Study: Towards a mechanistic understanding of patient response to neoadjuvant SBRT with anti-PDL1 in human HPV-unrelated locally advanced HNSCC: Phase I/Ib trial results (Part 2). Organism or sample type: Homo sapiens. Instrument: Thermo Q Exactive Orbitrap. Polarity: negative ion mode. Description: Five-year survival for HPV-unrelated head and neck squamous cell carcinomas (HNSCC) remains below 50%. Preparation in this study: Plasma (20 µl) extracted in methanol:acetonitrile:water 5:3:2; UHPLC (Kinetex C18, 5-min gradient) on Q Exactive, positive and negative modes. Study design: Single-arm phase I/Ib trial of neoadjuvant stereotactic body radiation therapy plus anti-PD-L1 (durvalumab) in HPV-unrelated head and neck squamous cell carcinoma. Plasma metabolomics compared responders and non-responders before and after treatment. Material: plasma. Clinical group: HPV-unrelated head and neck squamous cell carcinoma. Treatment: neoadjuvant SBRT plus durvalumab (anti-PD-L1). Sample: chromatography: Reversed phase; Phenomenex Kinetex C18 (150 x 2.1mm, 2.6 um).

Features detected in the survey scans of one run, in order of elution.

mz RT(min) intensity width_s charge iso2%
281.035 0.54 2.8e4 2 - -
696.011 0.54 1.0e5 1 - -
697.010 0.54 8.7e4 1 - -
114.054 0.55 1.8e5 1 - -
503.035 0.55 1.3e5 4 - -
605.156 0.55 7.6e4 2 - -
260.011 0.55 1.5e5 4 - -
969.130 0.55 1.4e5 3 - -
931.184 0.55 1.2e5 2 - -
971.129 0.55 1.1e5 2 - -
933.182 0.55 1.0e5 2 - -
504.033 0.55 7.4e4 2 - -
100.932 0.55 2.4e4 7 - -
304.000 0.56 8.3e4 5 - -
337.020 0.56 5.6e4 1 - -
646.087 0.56 4.4e4 2 - -
88.037 0.56 1.7e5 3 - -
970.131 0.57 1.8e5 3 - -
224.072 0.57 1.6e5 2 - -
392.130 0.57 1.1e5 2 - -
174.993 0.57 1.9e5 4 - -
264.952 0.57 1.9e5 3 - -
349.088 0.57 8.9e4 2 - -
94.039 0.57 8.4e4 1 - -
87.030 0.58 1.8e5 3 - -
130.050 0.58 1.7e5 4 - -
291.496 0.58 1.6e5 3 - -
160.024 0.58 1.5e5 4 - -
129.066 0.58 8.8e4 3 - -
581.157 0.58 1.7e5 2 - -
173.092 0.58 1.5e5 3 - -
226.975 0.58 1.3e5 3 - -
175.993 0.58 1.3e5 3 - -
101.548 0.58 1.2e5 3 - -
141.981 0.58 7.6e4 3 - -
337.020 0.59 1.8e5 2 - -
283.043 0.59 1.8e5 2 - -
216.990 0.59 1.7e5 3 - -
130.031 0.59 1.6e5 3 - -
270.053 0.59 1.5e5 2 - -
973.127 0.59 1.5e5 2 - -
228.075 0.59 1.5e5 2 - -
217.082 0.59 1.4e5 4 - -
171.498 0.59 1.4e5 3 - -
231.061 0.59 1.3e5 3 - -
185.971 0.59 1.3e5 3 - -
625.113 0.59 1.3e5 4 - -
172.024 0.59 1.3e5 3 - -
140.001 0.59 1.2e5 3 - -
211.003 0.59 1.1e5 3 - -
955.148 0.59 1.1e5 2 - -
171.000 0.59 9.9e4 3 - -
214.003 0.59 9.3e4 3 - -
97.966 0.59 8.8e4 2 - -
84.027 0.59 8.3e4 2 - -
87.018 0.59 5.7e4 3 - -
240.990 0.60 1.8e5 2 - -
212.064 0.60 1.8e5 2 - -
217.015 0.60 1.8e5 3 - -
256.014 0.60 1.7e5 3 - -
197.000 0.60 1.7e5 3 - -
152.045 0.60 1.6e5 2 - -
183.991 0.60 1.5e5 2 - -
253.809 0.60 1.5e5 2 - -
361.020 0.60 1.5e5 3 - -
311.020 0.60 1.5e5 2 - -
160.976 0.60 1.4e5 2 - -
651.078 0.60 1.3e5 2 2 -
77.296 0.60 1.2e5 2 - -
115.002 0.60 1.1e5 2 - -
73.028 0.60 7.8e4 4 - -
271.024 0.60 1.8e5 3 - -
356.993 0.60 1.5e5 2 - -
224.065 0.60 1.3e5 2 - -
244.001 0.60 1.1e5 3 - -
134.016 0.60 5.6e4 2 - -
521.057 0.61 1.6e5 2 - -
545.104 0.61 1.2e5 2 - -
82.040 0.61 5.2e4 2 - -
88.986 0.62 1.4e5 2 - -
200.836 0.62 8.4e4 1 - -
368.059 0.62 1.8e5 1 - -
185.056 0.62 1.6e5 2 - -
136.050 0.62 1.6e5 4 - -
229.082 0.62 1.5e5 3 - -
155.864 0.62 1.4e5 1 - -
157.061 0.62 1.4e5 2 - -
171.005 0.62 1.4e5 1 - -
425.081 0.62 1.3e5 1 - -
171.040 0.62 9.9e4 2 - -
102.018 0.62 8.6e4 3 - -
100.003 0.62 7.3e4 3 - -
140.045 0.62 6.9e4 4 - -
98.972 0.63 1.7e5 1 - -
173.103 0.64 1.5e5 13 - -
187.876 0.64 1.5e5 2 - -
195.810 0.64 1.3e5 1 - -
248.863 0.64 1.2e5 1 - -
124.990 0.64 1.5e5 2 - -
84.008 0.64 1.4e5 3 - -
250.860 0.64 1.3e5 1 - -
318.848 0.65 1.7e5 1 - -
103.951 0.65 1.5e5 1 - -
125.034 0.65 1.4e5 4 - -
107.024 0.65 1.4e5 4 - -
96.008 0.65 9.9e4 7 - -
120.926 0.65 8.8e4 1 - -
138.030 0.65 6.7e4 3 - -
123.019 0.65 5.1e4 4 - -
296.953 0.65 1.9e5 1 - -
350.924 0.65 1.7e5 1 - -
186.956 0.65 1.6e5 2 - -
271.007 0.65 1.2e5 1 - -
418.950 0.65 1.1e5 1 - -
446.981 0.65 9.8e4 1 - -
484.941 0.65 9.8e4 1 - -
418.912 0.65 6.4e4 1 - -
73.028 0.66 1.9e5 2 - -
268.104 0.66 1.8e5 1 - -
460.959 0.66 1.8e5 1 - -
159.029 0.66 1.7e5 1 - -
498.956 0.66 1.7e5 1 - -
432.966 0.66 1.5e5 1 - -
514.930 0.66 1.5e5 1 - -
432.927 0.66 1.4e5 1 - -
320.034 0.66 1.4e5 3 - -
142.011 0.66 1.3e5 1 - -
526.987 0.66 1.2e5 1 - -
125.023 0.66 1.2e5 1 - -
261.059 0.66 1.2e5 1 - -
172.022 0.66 1.1e5 1 - -
633.036 0.66 1.1e5 2 - -
542.962 0.66 1.1e5 1 - -
256.091 0.66 1.0e5 2 - -
175.024 0.66 9.8e4 2 - -
357.030 0.66 9.1e4 1 - -
134.035 0.66 8.7e4 1 - -
253.809 0.66 8.5e4 2 - -
402.037 0.66 8.3e4 3 - -
605.004 0.67 1.9e5 5 - -
619.020 0.67 1.8e5 3 - -
120.011 0.67 1.7e5 1 - -
285.989 0.67 1.6e5 3 - -
687.007 0.67 1.4e5 2 - -
590.988 0.67 1.4e5 6 - -
277.995 0.67 1.3e5 6 - -
195.038 0.67 1.3e5 1 - -
298.807 0.67 1.2e5 3 - -
418.974 0.67 1.2e5 5 - -
701.023 0.67 1.0e5 1 - -
716.996 0.67 1.0e5 4 - -
236.065 0.67 1.0e5 2 - -
222.049 0.67 9.8e4 2 - -
336.971 0.67 8.1e4 6 - -
649.009 0.67 7.1e4 4 - -
307.985 0.67 6.4e4 5 - -
278.062 0.67 1.7e5 1 - -
172.014 0.67 1.4e5 1 - -
360.065 0.67 1.2e5 1 - -
264.046 0.67 1.2e5 2 - -
142.050 0.67 1.0e5 2 - -
346.049 0.68 1.3e5 1 - -
260.023 0.68 1.3e5 1 - -
144.065 0.68 4.9e4 1 - -
444.084 0.68 1.9e5 1 - -
128.070 0.68 1.9e5 1 - -
254.016 0.68 1.8e5 1 - -
252.046 0.68 1.7e5 2 - -
230.046 0.68 1.6e5 1 - -
378.055 0.68 1.5e5 1 - -
173.081 0.68 1.5e5 1 - -
416.053 0.68 1.5e5 1 - -
187.097 0.68 1.4e5 1 - -
199.058 0.68 1.3e5 1 - -
364.039 0.68 1.3e5 1 - -
200.032 0.68 1.1e5 1 - -
163.039 0.68 1.0e5 1 - -
446.042 0.68 1.0e5 1 - -
168.077 0.68 1.0e5 1 - -
87.044 0.68 1.0e5 3 - -
202.047 0.68 9.6e4 1 - -
147.065 0.68 9.4e4 2 - -
183.026 0.68 9.1e4 1 - -
498.056 0.68 7.6e4 2 - -
350.023 0.68 7.2e4 1 - -
390.982 0.68 5.0e4 5 - -
361.000 0.68 4.9e4 2 - -
635.996 0.68 3.8e4 3 - -
606.962 0.69 1.7e5 6 - -
100.932 0.69 1.5e5 2 - -
554.949 0.69 1.4e5 5 - -
486.961 0.69 1.3e5 5 - -
568.964 0.69 1.2e5 4 - -
672.992 0.69 9.8e4 5 - -
650.968 0.69 8.4e4 5 - -
500.977 0.69 7.9e4 4 - -
718.955 0.69 7.2e4 5 - -
156.022 0.69 6.9e4 4 - -
147.044 0.69 6.4e4 2 - -
404.004 0.69 6.4e4 3 - -
375.972 0.69 4.6e4 6 - -
553.994 0.69 4.6e4 4 - -
784.984 0.69 4.3e4 4 - -
322.000 0.69 4.1e4 5 - -
554.989 0.69 2.6e4 4 - -
702.981 0.70 1.1e5 5 - -
622.936 0.70 1.0e5 5 - -
636.952 0.70 9.0e4 5 - -
770.968 0.70 4.8e4 5 - -
271.070 0.70 3.5e4 3 - -
123.044 0.71 1.1e5 2 - -
282.958 0.71 2.9e4 4 - -
458.969 0.71 2.7e4 4 - -
769.010 0.71 2.6e4 3 - -
580.960 0.71 2.2e4 2 - -
488.919 0.71 2.0e4 3 - -
734.930 0.71 1.8e4 2 - -
246.960 0.71 1.6e4 8 - -
591.991 0.71 1.6e4 2 - -
510.943 0.72 1.9e5 5 1 -
404.958 0.72 1.4e5 6 - -
390.943 0.72 1.4e5 5 - -
688.965 0.72 1.3e5 4 1 -
592.947 0.72 1.3e5 5 - -
480.954 0.72 1.2e5 3 - -
472.945 0.72 1.2e5 6 - -
540.933 0.72 1.1e5 5 - -
210.962 0.72 1.0e5 7 - -
576.973 0.72 1.0e5 5 - -
458.930 0.72 9.9e4 5 - -
674.950 0.72 9.0e4 5 1 -
376.927 0.72 8.5e4 6 - -
322.955 0.72 7.7e4 6 - -
526.917 0.72 7.6e4 5 - -
658.976 0.72 6.7e4 5 - -
608.921 0.72 6.5e4 4 - -
704.939 0.72 6.2e4 5 - -
690.923 0.72 5.8e4 4 - -
308.940 0.72 5.7e4 6 - -
756.953 0.72 5.6e4 4 - -
594.905 0.72 5.4e4 4 - -
457.975 0.72 5.3e4 6 - -
444.914 0.72 5.2e4 5 - -
644.961 0.72 4.9e4 4 - -
85.039 0.72 4.4e4 19 - -
772.926 0.72 3.9e4 3 - -
173.995 0.72 3.9e4 7 - -
758.911 0.72 3.7e4 3 - -
570.923 0.72 3.7e4 4 - -
621.981 0.72 3.3e4 3 - -
742.938 0.72 3.3e4 3 - -
484.941 0.72 3.2e4 3 - -
852.971 0.72 3.1e4 2 - -
854.929 0.72 3.0e4 2 - -
868.944 0.72 3.0e4 2 - -
740.979 0.72 2.9e4 4 - -
630.944 0.72 2.9e4 3 - -
150.066 0.72 2.9e4 7 - -
838.956 0.72 2.8e4 3 - -
260.975 0.72 2.8e4 3 - -
638.910 0.72 2.8e4 3 - -
652.926 0.72 2.7e4 3 - -
607.966 0.72 2.7e4 3 - -
840.914 0.72 2.7e4 2 - -
824.942 0.72 2.6e4 2 - -
526.957 0.72 2.6e4 3 - -
720.913 0.72 2.5e4 3 - -
502.935 0.72 2.4e4 2 - -
568.903 0.72 2.2e4 3 - -
584.938 0.72 2.1e4 2 - -
363.076 0.72 2.1e4 3 - -
486.899 0.72 2.0e4 3 - -
530.904 0.72 2.0e4 3 - -
555.951 0.72 1.8e4 2 - -
350.945 0.72 1.7e4 4 - -
542.931 0.72 1.7e4 3 - -
428.940 0.73 1.6e5 5 - -
494.969 0.73 1.5e5 5 - -
578.931 0.73 8.2e4 6 - -
660.935 0.73 5.9e4 4 - -
562.957 0.73 5.7e4 5 - -
676.908 0.73 3.8e4 4 - -
728.923 0.73 3.0e4 3 - -
744.896 0.73 2.4e4 3 - -
706.899 0.73 2.1e4 3 - -
556.907 0.73 2.0e4 3 - -
225.024 0.73 2.0e4 2 - -
624.894 0.73 2.0e4 4 - -
564.915 0.73 4.5e4 3 - -
646.919 0.73 3.6e4 4 - -
295.089 0.73 2.1e4 3 - -
548.941 0.74 3.0e4 4 - -
496.928 0.75 9.0e4 5 - -
414.925 0.75 8.7e4 4 - -
512.902 0.75 5.0e4 4 - -
336.909 0.75 3.0e4 5 - -
662.893 0.75 3.0e4 3 - -
580.889 0.75 2.6e4 3 - -
388.922 0.75 2.4e4 4 - -
632.903 0.75 2.0e4 2 - -
413.970 0.75 2.0e4 3 - -
470.925 0.75 1.8e4 3 - -
550.900 0.75 1.8e4 2 - -
546.962 0.75 1.7e4 2 - -
264.934 0.75 1.5e5 4 - -
213.085 0.75 1.3e5 9 - -
398.951 0.75 1.1e5 5 - -
332.922 0.75 8.1e4 4 - -
196.946 0.75 7.5e4 4 - -
199.069 0.75 7.4e4 9 - -
482.912 0.75 5.3e4 4 - -
466.938 0.75 5.1e4 4 - -
384.935 0.75 4.9e4 2 - -
362.911 0.75 4.7e4 5 - -
400.909 0.75 3.6e4 3 - -
306.919 0.75 3.4e4 4 - -
201.025 0.75 3.4e4 49 - -
130.956 0.75 3.2e4 7 - -
430.899 0.75 3.1e4 3 - -
430.935 0.75 3.1e4 3 - -
294.924 0.75 3.1e4 5 - -
241.091 0.75 3.1e4 7 - -
345.001 0.75 2.8e4 16 - -
444.952 0.75 2.8e4 4 - -
322.931 0.75 2.6e4 4 - -
480.991 0.75 2.5e4 2 - -
498.887 0.75 2.4e4 2 - -
240.928 0.75 2.4e4 3 - -
348.896 0.75 2.1e4 2 - -
281.073 0.75 2.1e4 4 - -
322.893 0.75 2.0e4 3 - -
468.896 0.75 2.0e4 2 - -
512.940 0.75 2.0e4 3 - -
427.018 0.75 1.7e4 2 - -
113.988 0.76 1.6e5 9 - -
263.012 0.76 8.5e4 3 - -
398.987 0.76 6.3e4 3 - -
345.015 0.76 6.0e4 3 - -
400.946 0.76 5.9e4 3 - -
428.976 0.76 4.0e4 2 - -
360.989 0.76 3.4e4 3 - -
464.959 0.76 3.2e4 2 - -
348.933 0.76 3.2e4 3 - -
466.975 0.76 3.1e4 2 - -
362.949 0.76 2.7e4 5 - -
482.948 0.76 2.7e4 2 - -
616.907 0.76 2.6e4 2 - -
562.936 0.76 2.6e4 2 - -
316.984 0.77 1.8e5 3 - -
234.981 0.77 1.7e5 3 - -
113.021 0.77 1.7e5 4 - -
248.997 0.77 1.5e5 3 - -
331.000 0.77 1.3e5 3 - -
318.943 0.77 8.8e4 3 - -
346.974 0.77 8.7e4 3 - -
384.972 0.77 7.0e4 3 - -
114.988 0.77 6.6e4 9 - -
414.961 0.77 6.4e4 3 - -
386.930 0.77 6.0e4 3 - -
398.930 0.77 5.9e4 3 - -
370.956 0.77 5.1e4 3 - -
396.972 0.77 4.6e4 3 - -
466.917 0.77 4.5e4 3 - -
413.003 0.77 4.1e4 3 - -
548.920 0.77 3.9e4 2 - -
450.944 0.77 3.8e4 2 - -
480.933 0.77 3.5e4 3 - -
416.920 0.77 3.3e4 3 - -
402.904 0.77 3.0e4 2 - -
412.946 0.77 3.0e4 2 - -
468.933 0.77 2.9e4 2 - -
482.891 0.77 2.9e4 2 - -
550.878 0.77 2.7e4 2 - -
518.931 0.77 2.7e4 2 - -
438.944 0.77 2.6e4 2 - -
504.915 0.77 2.5e4 2 - -
532.946 0.77 2.4e4 2 - -
189.016 0.77 2.1e4 2 - -
344.958 0.77 2.1e4 2 - -
496.907 0.77 2.0e4 2 - -
322.914 0.77 1.8e4 2 - -
175.071 0.77 1.7e4 21 - -
302.969 0.77 1.5e5 3 - -
288.953 0.77 1.2e5 3 - -
187.097 0.77 6.8e4 2 - -
382.956 0.77 6.5e4 3 - -
314.969 0.77 6.2e4 3 - -
452.902 0.77 5.0e4 3 - -
264.971 0.77 4.7e4 3 - -
534.905 0.77 3.9e4 2 - -
356.940 0.77 3.6e4 3 - -
520.889 0.77 3.0e4 3 - -
196.983 0.77 2.7e4 5 - -
292.940 0.77 2.3e4 3 - -
468.876 0.77 2.3e4 3 - -
210.936 0.77 2.3e4 3 - -
328.984 0.77 2.2e4 2 - -
220.965 0.78 1.7e5 3 - -
354.925 0.78 8.5e4 3 - -
368.940 0.78 8.0e4 3 - -
